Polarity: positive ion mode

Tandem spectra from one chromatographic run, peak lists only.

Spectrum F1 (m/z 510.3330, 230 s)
81.074  21, 83.089  9, 85.104  14, 95.090  28, 109.106  18, 111.121  6, 114.096  58, 123.123  6, 243.240  9, 299.269  100, 300.270  15

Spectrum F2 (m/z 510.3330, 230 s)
81.074  12, 83.090  8, 85.106  9, 95.090  27, 97.104  8, 109.106  14, 114.096  44, 123.122  7, 243.241  10, 299.269  100, 300.271  17

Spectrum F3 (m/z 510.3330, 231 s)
81.075  15, 83.088  8, 95.091  35, 97.105  4, 103.077  4, 109.106  15, 114.097  41, 123.121  10, 137.140  6, 172.077  5, 243.238  13, 299.269  100, 300.268  21, 407.233  4

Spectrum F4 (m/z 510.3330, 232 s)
71.089  10, 81.075  21, 83.093  12, 85.107  8, 95.090  36, 97.106  9, 109.105  11, 110.110  6, 114.097  57, 123.123  6, 172.084  7, 243.238  5, 299.268  100, 300.269  14

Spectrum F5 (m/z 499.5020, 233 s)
88.080  80, 176.105  5, 209.163  4, 212.242  5, 230.257  19, 242.257  100, 243.262  12, 244.279  4, 253.160  5, 481.432  5

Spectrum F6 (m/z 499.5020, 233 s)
83.051  12, 87.912  5, 88.080  100, 94.079  4, 148.152  9, 188.000  5, 212.244  13, 230.256  28, 242.256  99, 243.260  9, 270.188  6, 274.277  4

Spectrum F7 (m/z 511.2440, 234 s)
83.089  14, 85.103  15, 95.093  49, 109.106  29, 114.097  57, 133.108  18, 135.088  48, 173.104  26, 209.124  20, 243.237  13, 299.271  100, 300.275  17, 322.154  16, 451.218  17

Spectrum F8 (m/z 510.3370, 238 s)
114.096  100, 115.100  5, 299.267  94, 300.269  17

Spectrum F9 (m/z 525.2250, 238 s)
86.104  9, 117.059  38, 131.090  14, 146.138  19, 149.101  11, 163.091  8, 173.104  63, 191.116  11, 202.076  12, 242.252  18, 349.065  11, 407.227  9, 465.202  100, 466.201  17

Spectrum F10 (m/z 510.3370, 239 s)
114.096  100, 115.101  6, 132.108  5, 299.266  100, 300.272  19

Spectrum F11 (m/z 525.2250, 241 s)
117.059  12, 173.103  23, 465.201  100, 466.204  20, 525.222  24

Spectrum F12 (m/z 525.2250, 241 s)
117.060  34, 173.103  28, 464.307  4, 465.203  100, 466.209  24, 525.224  25

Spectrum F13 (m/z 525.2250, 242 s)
117.059  12, 135.086  5, 173.104  30, 465.201  100, 466.206  25, 525.223  36

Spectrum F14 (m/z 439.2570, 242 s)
107.894  10, 117.060  100, 130.084  10, 131.092  11, 135.089  25, 145.068  27, 147.094  11, 173.101  49, 241.179  10, 259.104  45, 328.222  12, 376.106  10, 422.245  10, 439.260  53

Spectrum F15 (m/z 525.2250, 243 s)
117.060  44, 135.083  4, 145.069  5, 173.103  29, 233.126  4, 465.204  100, 466.205  31, 525.226  33

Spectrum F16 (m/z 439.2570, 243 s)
81.075  8, 107.051  8, 115.058  8, 117.060  100, 128.067  8, 130.076  12, 133.071  8, 135.087  17, 145.073  33, 173.102  91, 210.150  25, 259.098  32, 347.839  8, 439.258  56

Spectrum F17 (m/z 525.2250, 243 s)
117.060  13, 145.069  4, 173.102  27, 465.200  100, 466.205  27, 467.205  6, 525.221  35

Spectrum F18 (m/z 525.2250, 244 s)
117.060  53, 135.088  5, 173.102  27, 465.202  100, 466.208  24, 467.205  6, 525.224  34

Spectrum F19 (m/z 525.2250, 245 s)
91.057  9, 105.076  11, 107.060  8, 117.058  44, 145.112  10, 147.121  8, 173.102  11, 173.201  9, 228.891  9, 407.231  10, 465.200  100, 466.207  19, 467.223  7, 525.220  59

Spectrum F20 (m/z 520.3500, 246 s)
86.100  2, 117.061  4, 137.074  28, 141.111  4, 152.040  3, 184.079  7, 221.076  3, 248.101  2, 248.116  3, 290.120  5, 308.134  8, 378.272  5, 406.267  5, 520.351  100

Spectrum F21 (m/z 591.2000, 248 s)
174.061  8, 186.081  14, 192.071  9, 228.096  95, 229.100  14, 364.106  100, 365.111  10, 388.102  12, 390.094  13, 457.133  29, 458.134  10, 509.160  11, 561.169  9, 573.192  12

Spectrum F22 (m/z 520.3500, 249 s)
109.098  7, 114.097  4, 123.096  6, 137.076  42, 147.057  6, 152.042  4, 153.062  4, 173.106  6, 290.118  9, 308.129  10, 378.281  9, 379.280  4, 404.190  4, 520.350  100

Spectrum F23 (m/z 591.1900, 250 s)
210.088  9, 228.095  100, 364.109  77, 366.102  10, 388.109  20, 416.110  23, 457.135  21, 494.114  10, 525.167  10, 555.171  10, 561.174  9, 573.185  21, 574.213  10, 591.184  57

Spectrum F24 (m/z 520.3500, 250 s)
86.098  6, 125.021  4, 137.073  74, 152.037  9, 184.081  6, 249.093  14, 290.118  6, 308.133  32, 339.304  5, 378.278  13, 406.277  9, 423.293  6, 503.344  8, 520.353  100

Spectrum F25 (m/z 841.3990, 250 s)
518.979  1, 591.279  1, 781.390  1, 841.399  100

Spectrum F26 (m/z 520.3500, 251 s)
104.114  8, 114.097  4, 137.073  66, 145.066  4, 163.017  4, 184.080  9, 290.116  6, 308.129  11, 379.269  4, 388.275  4, 405.231  5, 406.274  4, 518.281  7, 520.353  100

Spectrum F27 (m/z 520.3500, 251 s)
86.101  4, 104.110  6, 121.061  3, 137.074  42, 181.033  4, 184.082  8, 192.144  4, 248.106  6, 266.119  4, 277.227  3, 308.132  13, 378.265  6, 406.269  11, 520.353  100

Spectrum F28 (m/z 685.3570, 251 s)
107.054  18, 135.086  100, 173.103  22, 209.125  10, 457.252  6

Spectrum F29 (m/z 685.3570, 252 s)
107.054  18, 135.086  100, 136.090  7, 173.103  22, 209.125  10, 457.250  5

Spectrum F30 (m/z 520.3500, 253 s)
133.099  3, 137.074  47, 137.096  3, 138.081  3, 146.105  5, 184.078  4, 194.047  3, 210.118  5, 266.118  6, 308.132  6, 378.275  4, 406.272  7, 502.344  5, 520.353  100

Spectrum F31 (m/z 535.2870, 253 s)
95.055  9, 107.053  41, 117.058  22, 135.086  100, 136.090  6, 173.105  17

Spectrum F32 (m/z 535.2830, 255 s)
95.051  4, 107.054  43, 117.060  26, 135.086  100, 136.091  11, 145.107  5, 147.087  7, 173.104  19, 174.091  6, 191.115  7

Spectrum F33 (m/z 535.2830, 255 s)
105.076  5, 107.053  44, 117.061  29, 135.086  100, 136.089  7, 145.074  6, 173.101  9, 191.117  5

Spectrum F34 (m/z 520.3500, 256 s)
104.113  2, 137.074  37, 138.078  2, 147.059  2, 248.105  2, 266.122  2, 290.122  4, 308.130  12, 378.273  5, 406.265  6, 520.352  100

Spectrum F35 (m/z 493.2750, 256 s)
77.043  5, 95.056  9, 107.054  64, 108.057  4, 135.086  100, 184.079  10, 370.111  7, 409.798  7

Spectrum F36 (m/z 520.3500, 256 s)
137.074  41, 138.079  2, 248.111  2, 290.120  7, 308.133  13, 378.273  4, 406.266  5, 520.352  100

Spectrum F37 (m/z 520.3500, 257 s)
137.074  27, 194.047  2, 248.110  3, 266.118  2, 290.121  4, 308.130  12, 309.131  1, 378.269  4, 406.266  4, 407.271  2, 502.337  1, 520.349  100

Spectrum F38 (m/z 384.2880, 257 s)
79.058  15, 84.049  100, 91.055  18, 92.064  14, 93.076  30, 107.053  20, 119.087  36, 130.055  69, 135.085  19, 148.067  37, 174.123  17, 276.904  29, 287.863  52, 305.874  23

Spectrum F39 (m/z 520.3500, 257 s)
137.074  45, 138.078  2, 248.109  3, 266.121  3, 290.121  5, 308.133  13, 378.275  3, 406.270  5, 502.341  2, 520.351  100

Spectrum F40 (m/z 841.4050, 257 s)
591.271  1, 709.322  1, 781.383  1, 841.399  100

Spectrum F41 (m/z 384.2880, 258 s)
84.049  100, 93.072  21, 102.059  36, 105.076  16, 121.086  12, 130.054  30, 148.066  24, 148.083  15, 156.090  16, 182.066  13, 211.126  12, 273.849  12, 287.862  16, 331.744  18

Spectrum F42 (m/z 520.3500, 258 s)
137.074  26, 248.107  3, 266.118  2, 290.121  4, 291.124  1, 308.131  12, 309.134  2, 378.271  3, 379.274  1, 406.269  5, 520.350  100

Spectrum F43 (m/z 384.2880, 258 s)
79.057  16, 84.049  100, 91.053  18, 95.090  25, 97.102  14, 98.105  15, 102.060  49, 107.072  17, 107.087  26, 117.078  19, 130.062  15, 152.095  26, 287.859  17, 289.847  27

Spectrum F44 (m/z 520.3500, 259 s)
137.074  39, 152.037  2, 194.051  2, 248.109  2, 290.120  3, 308.132  13, 309.137  2, 378.273  5, 406.265  5, 520.352  100

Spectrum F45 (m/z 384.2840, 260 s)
81.073  23, 84.049  100, 95.086  13, 102.059  21, 106.074  21, 120.072  20, 130.057  34, 147.082  15, 211.020  21, 231.865  11, 258.148  19, 285.857  12, 287.865  20, 289.852  42

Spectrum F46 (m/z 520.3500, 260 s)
137.074  44, 194.051  2, 248.107  2, 266.120  3, 290.123  3, 308.133  9, 378.273  4, 406.270  5, 520.352  100

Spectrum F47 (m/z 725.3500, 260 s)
121.033  1, 123.090  1, 209.140  1, 234.006  1, 249.075  1, 263.134  1, 325.190  1, 360.206  1, 382.237  1, 406.131  2, 446.108  1, 635.271  3, 650.304  2, 725.350  100

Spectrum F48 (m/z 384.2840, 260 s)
79.056  8, 81.071  11, 83.092  10, 84.048  100, 97.106  9, 102.061  23, 117.075  8, 129.074  8, 130.055  56, 142.073  10, 148.070  14, 214.872  8, 229.865  10, 287.856  30

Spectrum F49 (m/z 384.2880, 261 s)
81.068  10, 84.050  100, 85.055  6, 95.089  6, 102.058  19, 105.076  6, 107.071  5, 109.107  6, 130.056  49, 143.077  5, 145.075  8, 227.059  6, 287.860  9, 289.853  17

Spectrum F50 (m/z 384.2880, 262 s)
84.049  100, 91.056  11, 93.074  10, 102.063  22, 115.054  13, 130.056  41, 148.066  18, 167.924  14, 168.099  9, 210.882  9, 218.106  10, 287.863  28, 287.891  11, 323.163  7

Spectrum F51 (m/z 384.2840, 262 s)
79.057  6, 84.049  100, 102.058  25, 109.072  8, 121.108  13, 130.054  28, 147.109  7, 148.063  7, 156.098  8, 205.205  6, 220.223  6, 229.878  6, 287.851  7, 287.864  11

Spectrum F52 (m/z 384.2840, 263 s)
74.063  7, 79.055  6, 84.048  100, 91.060  9, 97.072  6, 102.061  14, 130.058  22, 144.088  7, 145.104  7, 148.067  12, 174.115  7, 287.862  12, 298.928  7, 309.140  9

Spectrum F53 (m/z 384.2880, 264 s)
81.073  24, 83.087  14, 84.037  22, 84.049  100, 95.055  22, 97.108  21, 102.059  27, 130.059  29, 148.066  29, 155.098  12, 198.007  14, 259.146  12, 287.858  25, 290.864  16

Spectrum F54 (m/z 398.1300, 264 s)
141.982  7, 167.963  7, 168.971  7, 169.980  10, 182.001  7, 208.992  30, 209.998  33, 211.005  19, 223.007  47, 237.022  12, 251.040  13, 293.088  100, 294.089  20, 311.099  7

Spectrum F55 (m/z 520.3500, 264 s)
137.074  52, 138.076  5, 152.035  2, 248.108  2, 249.120  3, 266.123  3, 290.124  4, 308.133  7, 378.278  6, 406.271  9, 520.352  100

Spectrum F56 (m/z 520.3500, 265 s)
125.007  2, 137.074  51, 138.076  5, 144.089  5, 184.077  3, 290.126  5, 308.131  15, 378.274  6, 379.275  3, 406.270  8, 520.351  100

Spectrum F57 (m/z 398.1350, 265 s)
141.985  6, 167.962  6, 169.979  9, 182.001  5, 208.992  25, 209.998  36, 211.008  14, 223.008  42, 224.012  6, 237.023  9, 251.039  13, 293.088  100, 294.090  12, 311.097  7

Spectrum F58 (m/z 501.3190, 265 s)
135.085  8, 271.042  5, 284.971  5, 357.023  8, 372.029  11, 373.025  57, 374.033  13, 375.016  18, 386.033  8, 396.037  13, 397.042  9, 398.055  18, 400.046  9, 501.319  100

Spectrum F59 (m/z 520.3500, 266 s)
104.107  2, 105.036  3, 137.073  54, 138.079  8, 147.055  2, 184.079  6, 248.110  3, 290.119  6, 291.124  2, 308.134  17, 343.951  3, 350.043  3, 406.267  11, 520.353  100

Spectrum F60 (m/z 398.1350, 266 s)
141.985  6, 168.970  7, 169.979  8, 180.994  8, 208.993  27, 209.998  34, 211.006  12, 223.008  41, 224.009  6, 237.025  11, 251.038  10, 293.088  100, 294.090  13, 295.081  6

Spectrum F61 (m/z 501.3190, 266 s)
135.085  13, 312.954  8, 329.030  7, 357.035  6, 372.044  7, 373.023  51, 374.028  9, 375.021  27, 376.021  7, 384.035  14, 386.046  11, 396.044  6, 398.051  19, 501.320  100

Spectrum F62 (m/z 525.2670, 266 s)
87.104  74, 91.057  67, 128.117  85, 130.063  93, 159.132  67, 244.146  90, 259.149  82, 263.134  82, 294.222  77, 311.205  79, 337.291  93, 369.826  77, 390.086  98, 451.186  100

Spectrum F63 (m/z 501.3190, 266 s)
271.039  7, 272.931  5, 298.988  7, 357.027  8, 372.039  4, 373.024  40, 374.031  6, 375.017  12, 376.024  6, 384.042  6, 396.038  6, 398.049  12, 430.042  8, 501.317  100

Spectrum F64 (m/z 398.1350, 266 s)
169.980  9, 179.988  5, 180.997  6, 182.002  8, 208.991  22, 210.000  29, 211.006  12, 223.007  40, 237.024  6, 251.040  17, 293.087  100, 294.090  16, 295.083  10, 311.097  5

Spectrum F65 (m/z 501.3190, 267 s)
117.059  4, 135.088  7, 173.105  4, 254.958  3, 357.027  5, 360.027  4, 373.017  25, 375.015  15, 384.035  8, 396.035  4, 398.059  3, 400.058  4, 407.789  4, 501.319  100

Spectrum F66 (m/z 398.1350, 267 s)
167.966  7, 168.974  9, 169.978  12, 180.995  10, 208.992  28, 209.999  41, 211.005  27, 223.008  38, 224.011  6, 237.026  13, 251.043  10, 293.089  100, 294.093  19, 295.082  7

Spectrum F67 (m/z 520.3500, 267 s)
107.056  9, 128.061  7, 137.075  54, 192.087  9, 209.123  7, 266.103  10, 275.083  8, 290.057  8, 290.124  11, 308.133  15, 379.291  7, 406.271  16, 407.260  13, 520.351  100

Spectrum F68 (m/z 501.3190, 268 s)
135.086  13, 145.107  8, 284.957  9, 354.025  15, 357.028  14, 366.999  9, 372.036  8, 373.017  37, 374.025  14, 375.021  21, 384.029  15, 398.039  17, 400.042  9, 501.317  100

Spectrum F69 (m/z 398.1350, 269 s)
141.984  9, 167.962  10, 169.974  9, 182.006  9, 208.992  29, 210.000  38, 211.007  19, 223.008  44, 224.011  6, 237.024  18, 251.041  15, 293.088  100, 294.089  14, 295.078  6

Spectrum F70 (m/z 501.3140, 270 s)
96.081  11, 119.091  10, 135.082  10, 173.104  11, 198.061  12, 203.061  11, 209.129  15, 225.136  11, 270.914  10, 300.960  10, 373.015  20, 375.028  47, 398.050  23, 501.320  100

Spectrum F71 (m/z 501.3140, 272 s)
84.082  7, 135.088  14, 200.114  7, 225.068  16, 272.952  8, 285.063  17, 293.112  14, 373.032  16, 374.038  12, 375.018  11, 375.095  13, 386.046  9, 408.816  9, 501.317  100

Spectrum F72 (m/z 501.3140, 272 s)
135.112  8, 146.070  10, 157.108  12, 183.121  10, 271.044  15, 284.043  8, 373.024  21, 375.016  15, 386.046  11, 398.055  11, 407.804  9, 425.809  10, 438.054  8, 501.312  100

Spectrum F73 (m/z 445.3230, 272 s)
79.057  65, 91.058  65, 93.075  62, 95.090  57, 105.075  74, 119.092  76, 128.065  54, 131.092  100, 143.093  62, 145.108  86, 155.092  63, 157.109  71, 183.126  91, 235.154  56

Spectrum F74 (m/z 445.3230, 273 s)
91.060  70, 93.073  85, 95.088  57, 105.074  100, 107.090  47, 131.091  49, 133.106  65, 143.093  66, 145.104  74, 155.094  65, 157.110  47, 159.121  58, 169.107  61, 183.121  75

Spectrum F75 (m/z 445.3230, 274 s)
91.058  100, 93.074  46, 95.091  46, 105.074  64, 107.091  46, 119.092  41, 129.073  59, 143.091  84, 145.106  81, 155.093  38, 159.126  51, 169.107  51, 171.121  49, 197.140  81

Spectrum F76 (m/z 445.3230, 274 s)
91.059  100, 93.073  59, 105.075  78, 119.092  88, 131.088  58, 133.104  52, 145.103  74, 155.092  58, 157.109  69, 183.123  49, 195.124  100, 209.141  75, 223.153  52, 445.322  70

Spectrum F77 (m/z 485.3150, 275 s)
84.049  100, 85.029  6, 86.099  24, 102.062  48, 135.120  10, 147.076  7, 170.070  7, 275.040  8, 309.153  7, 343.337  8, 416.847  12, 441.318  7, 445.809  9, 474.220  7

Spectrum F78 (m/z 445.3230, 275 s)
91.058  75, 93.076  60, 105.074  100, 107.090  51, 133.103  90, 145.105  92, 155.092  64, 157.107  70, 159.122  59, 171.124  51, 183.118  54, 185.140  56, 195.124  77, 347.836  46

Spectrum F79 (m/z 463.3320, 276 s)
91.060  77, 95.088  64, 105.075  100, 119.090  62, 128.067  45, 129.074  47, 133.107  45, 143.090  95, 145.106  60, 155.091  46, 171.124  48, 183.124  71, 185.141  45, 195.124  41

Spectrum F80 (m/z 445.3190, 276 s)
91.058  77, 95.089  71, 105.075  100, 107.089  64, 131.091  78, 133.107  82, 143.093  74, 155.091  71, 157.102  51, 183.123  55, 195.122  70, 207.126  54, 209.141  78, 347.828  64

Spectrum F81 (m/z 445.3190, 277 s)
91.056  86, 93.076  93, 95.091  46, 105.075  100, 119.089  79, 131.090  79, 133.110  42, 143.092  68, 145.107  96, 155.093  43, 157.109  56, 171.123  49, 181.107  37, 195.123  49

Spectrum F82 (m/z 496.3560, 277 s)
86.101  33, 98.987  5, 104.112  50, 125.006  24, 166.067  7, 184.081  100, 185.084  8

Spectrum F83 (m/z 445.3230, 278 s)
91.060  66, 93.075  37, 105.074  100, 107.089  33, 117.075  34, 119.092  35, 131.091  48, 142.085  33, 143.090  50, 145.107  71, 155.091  50, 197.139  46, 209.141  38, 223.153  32

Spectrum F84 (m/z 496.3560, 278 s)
86.101  25, 104.111  47, 125.005  34, 166.068  7, 184.080  100, 185.085  4

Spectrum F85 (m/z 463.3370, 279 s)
79.059  51, 91.057  65, 93.074  49, 95.089  68, 105.075  91, 119.091  100, 129.074  46, 155.091  52, 157.105  48, 159.120  56, 171.124  72, 183.125  65, 185.141  76, 197.137  81

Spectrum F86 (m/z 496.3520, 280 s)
71.076  4, 86.100  21, 104.112  63, 125.006  30, 166.070  5, 184.081  100, 185.084  7

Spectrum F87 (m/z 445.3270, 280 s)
91.057  57, 93.076  98, 95.088  54, 105.075  100, 107.091  71, 119.093  58, 131.092  76, 145.104  84, 157.111  54, 171.122  62, 181.109  51, 185.139  49, 195.128  59, 209.142  47

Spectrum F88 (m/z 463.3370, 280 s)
91.058  50, 93.075  81, 105.076  100, 131.089  43, 133.107  47, 143.090  55, 145.107  82, 157.107  46, 159.124  42, 171.123  56, 185.140  61, 197.143  57, 249.171  38, 347.829  49

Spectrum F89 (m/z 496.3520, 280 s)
125.005  24, 184.080  100, 185.081  5, 266.257  6, 313.280  6

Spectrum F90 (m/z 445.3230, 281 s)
91.058  58, 93.074  85, 105.076  95, 107.091  53, 119.091  74, 131.092  41, 133.107  56, 143.088  46, 145.107  100, 157.107  44, 159.119  38, 161.141  36, 183.124  50, 207.126  35

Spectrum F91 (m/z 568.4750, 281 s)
81.076  6, 84.086  8, 95.088  5, 102.096  39, 123.123  11, 173.102  5, 311.303  100, 312.312  21, 368.362  69, 369.366  16
